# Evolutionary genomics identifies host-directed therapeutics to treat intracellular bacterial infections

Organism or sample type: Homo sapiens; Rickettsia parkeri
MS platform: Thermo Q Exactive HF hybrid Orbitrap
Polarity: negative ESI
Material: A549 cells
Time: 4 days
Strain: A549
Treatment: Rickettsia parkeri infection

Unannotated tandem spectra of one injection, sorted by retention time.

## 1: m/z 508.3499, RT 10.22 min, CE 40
Peak m/z|RA
55.9971|21.8
59.0127|24.5
61.9872|80.1
91.0004|22.1
154.0826|21.9
160.8529|21.8
301.7792|100.0

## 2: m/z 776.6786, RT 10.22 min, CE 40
Peak m/z|RA
62.5107|49.6
146.1990|52.2
301.7905|100.0
304.2781|50.8
469.7061|52.2

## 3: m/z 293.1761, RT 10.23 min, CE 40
Peak m/z|RA
71.0128|6.1
96.9588|18.9
136.0881|21.7
177.0918|6.4
192.1148|20.3
193.1590|42.6
205.1237|5.7
220.1464|46.9
221.1541|100.0
236.1049|71.2
249.1860|14.9
293.1774|51.4

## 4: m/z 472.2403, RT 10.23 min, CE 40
Peak m/z|RA
61.9871|100.0
86.0242|14.9
212.9982|14.2
301.8010|26.5
342.0794|14.3

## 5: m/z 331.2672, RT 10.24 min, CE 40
Peak m/z|RA
59.0126|7.9
60.9739|6.2
63.8861|5.8
76.9689|6.1
112.9842|6.5
127.0005|5.8
295.2465|11.2
301.7968|9.3
313.2573|23.2
314.8430|5.7
331.2677|100.0

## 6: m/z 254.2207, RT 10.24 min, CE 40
Peak m/z|RA
64.8934|6.2
69.1928|6.5
73.4203|7.1
96.5206|7.3
254.2205|100.0

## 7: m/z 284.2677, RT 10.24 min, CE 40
Peak m/z|RA
54.0585|4.0
62.9733|2.8
110.8494|2.8
146.9117|2.8
284.2677|100.0

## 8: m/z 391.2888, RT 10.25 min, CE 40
Peak m/z|RA
59.0125|100.0

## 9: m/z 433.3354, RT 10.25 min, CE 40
Peak m/z|RA
59.0125|100.0
90.1265|8.7
143.9877|7.6
221.2340|7.3
301.7803|34.9

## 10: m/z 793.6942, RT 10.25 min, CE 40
Peak m/z|RA
59.0125|100.0
134.9078|11.6
261.2975|12.1
301.7727|15.8
301.8068|20.5
301.8867|11.1

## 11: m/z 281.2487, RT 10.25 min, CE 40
Peak m/z|RA
262.2199|0.6
281.2484|100.0

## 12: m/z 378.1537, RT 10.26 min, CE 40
Peak m/z|RA
61.9871|100.0
96.9594|16.7
132.0011|13.0
220.1465|27.5
221.1547|43.3
236.1063|28.0
251.8121|12.6
293.1783|39.5
301.8033|24.5
378.1522|63.0
